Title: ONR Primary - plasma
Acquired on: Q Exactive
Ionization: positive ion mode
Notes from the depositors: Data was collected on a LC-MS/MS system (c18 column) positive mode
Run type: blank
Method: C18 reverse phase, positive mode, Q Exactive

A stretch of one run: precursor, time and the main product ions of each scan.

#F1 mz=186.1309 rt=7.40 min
55.9349 : 40 | 61.0108 : 65 | 75.0264 : 35 | 79.0212 : 63 | 84.9598 : 38 | 93.0367 : 57 | 95.0161 : 29 | 121.9661 : 48 | 128.9509 : 30 | 144.9823 : 26 | 145.1042 : 40 | 145.9170 : 31 | 163.1149 : 100 | 186.1308 : 30

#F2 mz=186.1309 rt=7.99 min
55.9349 : 36 | 61.0109 : 63 | 75.0263 : 34 | 79.0213 : 44 | 84.9600 : 48 | 93.0367 : 50 | 95.0161 : 31 | 105.9631 : 25 | 121.9661 : 35 | 145.1044 : 29 | 145.9167 : 32 | 163.1151 : 100 | 163.9405 : 24 | 186.1304 : 29

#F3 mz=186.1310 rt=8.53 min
55.9349 : 36 | 61.0109 : 57 | 75.0264 : 33 | 79.0212 : 52 | 84.9598 : 55 | 93.0367 : 61 | 102.0371 : 24 | 105.9631 : 33 | 121.9661 : 48 | 145.1041 : 31 | 145.9171 : 38 | 163.1150 : 100 | 163.9404 : 28 | 186.1310 : 29

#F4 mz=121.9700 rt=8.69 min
56.9653 : 4 | 62.9295 : 88 | 79.0181 : 12 | 80.9316 : 4 | 84.9599 : 8 | 88.0233 : 4 | 97.0077 : 5 | 103.9556 : 11 | 121.9662 : 100

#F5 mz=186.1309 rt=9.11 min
55.9348 : 35 | 61.0109 : 59 | 75.0264 : 50 | 79.0211 : 57 | 84.9598 : 71 | 93.0367 : 57 | 95.0161 : 28 | 105.9632 : 30 | 121.9660 : 54 | 145.1043 : 35 | 145.9166 : 35 | 163.1149 : 100 | 163.9404 : 28 | 186.1317 : 28

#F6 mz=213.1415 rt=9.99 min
90.9032 : 16 | 129.0478 : 15 | 130.9581 : 14 | 131.9297 : 74 | 145.0427 : 17 | 148.9684 : 17 | 149.9404 : 100 | 163.9559 : 7 | 167.9508 : 5 | 171.9842 : 8 | 172.9563 : 43 | 195.1312 : 12 | 197.1101 : 5 | 213.1416 : 56

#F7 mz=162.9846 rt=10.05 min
80.9315 : 19 | 80.9452 : 6 | 82.0139 : 5 | 98.9419 : 4 | 100.0244 : 21 | 116.9661 : 5 | 118.0348 : 6 | 121.9579 : 100 | 123.0402 : 6 | 139.9685 : 15 | 139.9822 : 22 | 162.9845 : 15

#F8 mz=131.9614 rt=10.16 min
62.9295 : 15 | 72.9374 : 27 | 87.0041 : 39 | 88.0043 : 100 | 89.0020 : 49 | 90.9477 : 11 | 97.0096 : 36 | 98.0073 : 20 | 99.0135 : 18 | 111.0202 : 39 | 112.0179 : 20 | 113.9637 : 38 | 115.9641 : 22 | 121.9662 : 10

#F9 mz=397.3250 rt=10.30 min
379.3139 : 100 | 380.3165 : 13 | 397.3244 : 21

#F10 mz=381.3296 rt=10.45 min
113.0165 : 1 | 129.0478 : 20 | 131.0271 : 3 | 145.0428 : 22 | 147.0219 : 1 | 347.2875 : 3 | 363.3192 : 7 | 365.2982 : 4 | 381.3297 : 100

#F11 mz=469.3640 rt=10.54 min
139.0688 : 9 | 379.3141 : 100 | 380.3167 : 9 | 428.2410 : 4 | 451.3535 : 47 | 452.3558 : 8 | 469.3650 : 17

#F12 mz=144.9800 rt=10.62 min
62.9295 : 23 | 103.9556 : 27 | 121.9661 : 100 | 144.9822 : 14

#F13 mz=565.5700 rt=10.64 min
281.2948 : 30 | 282.2785 : 100 | 283.2826 : 9 | 299.3050 : 23 | 309.3260 : 29 | 310.3095 : 100 | 311.3136 : 11 | 327.3367 : 22 | 565.5657 : 8

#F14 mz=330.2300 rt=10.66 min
137.0085 : 5 | 153.0035 : 29 | 155.0191 : 19 | 171.0140 : 100 | 172.0135 : 6 | 178.0350 : 5 | 185.0297 : 5 | 194.0300 : 14 | 221.1022 : 8 | 223.1182 : 11 | 239.1130 : 29 | 246.1338 : 5 | 262.1289 : 7 | 307.2115 : 16

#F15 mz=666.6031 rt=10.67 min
89.0598 : 6 | 153.0033 : 21 | 155.0190 : 20 | 171.0140 : 100 | 178.0355 : 5 | 185.0304 : 4 | 194.0299 : 17 | 311.2926 : 4 | 391.3061 : 18 | 643.5861 : 6

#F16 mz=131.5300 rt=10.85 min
77.9989 : 15 | 87.0041 : 61 | 88.0043 : 100 | 89.0020 : 23 | 95.0121 : 10 | 97.0096 : 37 | 98.0072 : 8 | 99.0138 : 6 | 100.0141 : 6 | 110.0200 : 23 | 111.0202 : 56 | 112.0179 : 13 | 113.9637 : 23 | 115.9641 : 22

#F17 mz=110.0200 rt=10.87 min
69.0450 : 19 | 77.9990 : 20 | 87.0042 : 100 | 88.0043 : 5 | 94.0119 : 9 | 96.0093 : 7 | 99.0133 : 5 | 110.0201 : 22

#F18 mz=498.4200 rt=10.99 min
153.0032 : 21 | 155.0193 : 16 | 171.0139 : 100 | 178.0347 : 9 | 194.0301 : 14 | 239.1120 : 13 | 391.3058 : 11 | 475.3979 : 15

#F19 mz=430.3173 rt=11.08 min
153.0034 : 18 | 155.0188 : 24 | 171.0140 : 100 | 178.0348 : 9 | 194.0300 : 20 | 311.2936 : 11 | 407.2985 : 20 | 413.2757 : 11

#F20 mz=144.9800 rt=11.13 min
62.9295 : 23 | 103.9556 : 22 | 121.9661 : 100 | 144.9821 : 17

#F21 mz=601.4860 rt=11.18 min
197.0117 : 19 | 198.9908 : 12 | 213.0067 : 31 | 214.9858 : 51 | 229.0015 : 100 | 230.9808 : 8 | 232.9965 : 13 | 247.0120 : 21 | 252.0176 : 14 | 267.0893 : 9 | 281.1047 : 10 | 283.2628 : 25 | 311.2935 : 11 | 601.4854 : 40

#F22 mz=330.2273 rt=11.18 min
153.0034 : 29 | 155.0189 : 21 | 171.0140 : 100 | 172.0140 : 6 | 194.0300 : 19 | 221.1025 : 10 | 223.1186 : 12 | 239.1127 : 30 | 246.1339 : 7 | 262.1292 : 10 | 307.2108 : 18

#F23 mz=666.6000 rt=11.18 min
137.0084 : 4 | 153.0034 : 27 | 155.0189 : 25 | 171.0140 : 100 | 172.0137 : 6 | 178.0346 : 7 | 185.0297 : 5 | 194.0300 : 20 | 311.2935 : 5 | 391.3062 : 15 | 643.5864 : 6

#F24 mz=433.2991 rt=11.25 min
197.0114 : 22 | 198.9904 : 13 | 210.9902 : 9 | 213.0064 : 25 | 214.9857 : 43 | 229.0016 : 100 | 232.9972 : 11 | 247.0124 : 21 | 252.0172 : 15 | 267.0905 : 14 | 281.1044 : 18 | 283.0844 : 12 | 297.1007 : 9 | 433.2977 : 47

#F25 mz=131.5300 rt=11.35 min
78.9990 : 5 | 87.0041 : 8 | 88.0043 : 100 | 89.0020 : 21 | 95.0120 : 8 | 97.0096 : 35 | 98.0072 : 8 | 100.0141 : 6 | 111.0202 : 55 | 112.0179 : 13 | 115.9641 : 21 | 116.9721 : 5 | 117.9594 : 4

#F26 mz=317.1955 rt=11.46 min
106.0198 : 4 | 153.0042 : 5 | 167.0190 : 26 | 169.0346 : 8 | 171.0141 : 19 | 185.0296 : 96 | 253.8618 : 8 | 317.1961 : 100

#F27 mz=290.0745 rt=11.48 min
91.9122 : 11 | 125.9973 : 14 | 139.9216 : 6 | 150.9924 : 9 | 166.9698 : 8 | 222.0025 : 7 | 265.0428 : 15 | 266.9987 : 13 | 267.0582 : 100 | 290.0745 : 65

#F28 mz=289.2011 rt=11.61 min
91.0618 : 5 | 125.9973 : 8 | 153.0016 : 4 | 163.0187 : 7 | 166.9694 : 6 | 171.0143 : 18 | 265.0428 : 27 | 267.0586 : 100 | 280.1987 : 6

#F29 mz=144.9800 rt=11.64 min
62.9295 : 24 | 103.9556 : 28 | 121.9661 : 100 | 144.9822 : 16

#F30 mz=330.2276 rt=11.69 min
137.0083 : 6 | 153.0033 : 26 | 155.0190 : 20 | 171.0140 : 100 | 172.0133 : 5 | 178.0349 : 6 | 194.0299 : 16 | 221.1027 : 8 | 223.1180 : 10 | 239.1129 : 28 | 246.1338 : 6 | 262.1290 : 7 | 307.2115 : 18

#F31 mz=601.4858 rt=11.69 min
197.0110 : 17 | 198.9911 : 15 | 213.0063 : 28 | 214.9857 : 50 | 229.0014 : 100 | 230.9811 : 9 | 232.9959 : 12 | 236.0222 : 8 | 247.0119 : 20 | 252.0178 : 11 | 267.0894 : 8 | 281.1042 : 9 | 283.0848 : 7 | 601.4828 : 35

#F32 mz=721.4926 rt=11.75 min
59.0316 : 16 | 61.0109 : 13 | 73.0471 : 35 | 75.0263 : 17 | 77.0419 : 21 | 91.0574 : 84 | 93.0367 : 16 | 105.0730 : 36 | 114.0734 : 31 | 133.1042 : 23 | 147.1199 : 100 | 170.1359 : 54 | 217.1983 : 21 | 240.2142 : 14

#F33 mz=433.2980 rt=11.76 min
197.0114 : 22 | 198.9906 : 12 | 213.0066 : 27 | 214.9857 : 44 | 229.0014 : 100 | 232.9964 : 14 | 238.0017 : 8 | 247.0116 : 21 | 252.0173 : 14 | 267.0897 : 17 | 281.1050 : 18 | 283.0843 : 10 | 297.0998 : 10 | 433.2983 : 49

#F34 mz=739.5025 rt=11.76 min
171.0140 : 11 | 197.0116 : 14 | 213.0065 : 25 | 214.9859 : 33 | 229.0014 : 86 | 247.0115 : 13 | 252.0175 : 10 | 267.0898 : 17 | 281.1052 : 16 | 283.0851 : 11 | 297.0998 : 11 | 307.2115 : 17 | 433.2986 : 100 | 434.3009 : 14

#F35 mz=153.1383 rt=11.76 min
88.0043 : 4 | 89.0020 : 10 | 90.0008 : 2 | 96.0099 : 1 | 97.0094 : 2 | 98.0073 : 5 | 100.0143 : 3 | 101.0117 : 2 | 111.0203 : 4 | 112.0179 : 16 | 113.0165 : 3 | 117.9595 : 2 | 126.0664 : 2 | 153.1387 : 100

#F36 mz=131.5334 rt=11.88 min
62.9295 : 9 | 78.9989 : 5 | 87.0041 : 6 | 88.0043 : 100 | 89.0020 : 23 | 95.0121 : 9 | 97.0095 : 42 | 98.0072 : 8 | 100.0141 : 8 | 111.0202 : 56 | 112.0179 : 15 | 115.9640 : 24 | 116.9720 : 5 | 121.9662 : 5

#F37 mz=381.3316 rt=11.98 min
129.0479 : 20 | 131.0272 : 3 | 145.0428 : 23 | 340.3568 : 5 | 347.2875 : 2 | 359.0264 : 4 | 363.3187 : 7 | 365.2984 : 5 | 381.3298 : 100

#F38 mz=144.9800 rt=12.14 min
62.9295 : 24 | 103.9556 : 26 | 121.9661 : 100 | 144.9821 : 16

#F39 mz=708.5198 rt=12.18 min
57.0704 : 8 | 81.9148 : 5 | 182.9905 : 6 | 292.2952 : 6 | 327.0801 : 7 | 383.1413 : 49 | 439.2025 : 79 | 456.1824 : 6 | 495.2673 : 100 | 496.2676 : 22 | 551.3246 : 60 | 552.3315 : 8 | 607.3912 : 43 | 663.4524 : 28

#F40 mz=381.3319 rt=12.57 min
129.0479 : 21 | 131.0272 : 5 | 145.0427 : 22 | 323.3299 : 2 | 340.3567 : 1 | 347.2870 : 3 | 359.0269 : 4 | 363.3187 : 6 | 365.2980 : 3 | 381.3297 : 100

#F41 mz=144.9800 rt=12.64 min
62.9295 : 24 | 103.9556 : 27 | 121.9661 : 100 | 144.9821 : 15

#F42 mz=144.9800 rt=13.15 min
62.9295 : 26 | 103.9556 : 27 | 121.9661 : 100 | 144.9821 : 15

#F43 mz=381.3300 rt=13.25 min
129.0480 : 18 | 131.0270 : 4 | 145.0427 : 18 | 323.3302 : 2 | 334.8501 : 1 | 340.3576 : 1 | 347.2873 : 3 | 359.0251 : 3 | 363.3198 : 6 | 365.2988 : 4 | 381.3299 : 100

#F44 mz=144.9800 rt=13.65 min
62.9294 : 25 | 103.9556 : 26 | 121.9661 : 100 | 144.9821 : 16

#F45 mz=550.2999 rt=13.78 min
64.9778 : 11 | 80.9478 : 10 | 82.9450 : 11 | 90.9767 : 100 | 158.9642 : 48 | 218.9200 : 12 | 226.9521 : 38 | 277.9097 : 4

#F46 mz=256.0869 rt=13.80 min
151.1230 : 18 | 162.9928 : 4 | 233.0710 : 100 | 234.0741 : 5 | 256.0869 : 55

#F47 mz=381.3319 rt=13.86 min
113.0166 : 1 | 129.0478 : 21 | 131.0272 : 4 | 145.0428 : 25 | 147.0218 : 1 | 347.2872 : 3 | 363.3190 : 8 | 365.2985 : 5 | 381.3297 : 100

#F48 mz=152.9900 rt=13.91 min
70.9421 : 60 | 70.9582 : 33 | 71.9405 : 16 | 88.0043 : 61 | 89.0020 : 44 | 97.0095 : 17 | 98.0072 : 12 | 111.0202 : 27 | 111.9683 : 100 | 111.9843 : 14 | 112.0179 : 22 | 112.9665 : 17 | 115.9641 : 11 | 129.9789 : 18

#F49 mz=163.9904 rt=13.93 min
72.9374 : 29 | 80.9315 : 11 | 82.9284 : 6 | 90.9477 : 11 | 100.0244 : 13 | 113.9637 : 100 | 121.9579 : 50 | 123.0403 : 4 | 123.9548 : 34 | 131.9743 : 31 | 139.9683 : 7 | 140.9907 : 6 | 141.9653 : 4 | 154.9903 : 29

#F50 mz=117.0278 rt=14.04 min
83.9938 : 47 | 91.0015 : 4 | 92.9990 : 100 | 93.9992 : 7 | 100.0067 : 9 | 105.0089 : 4
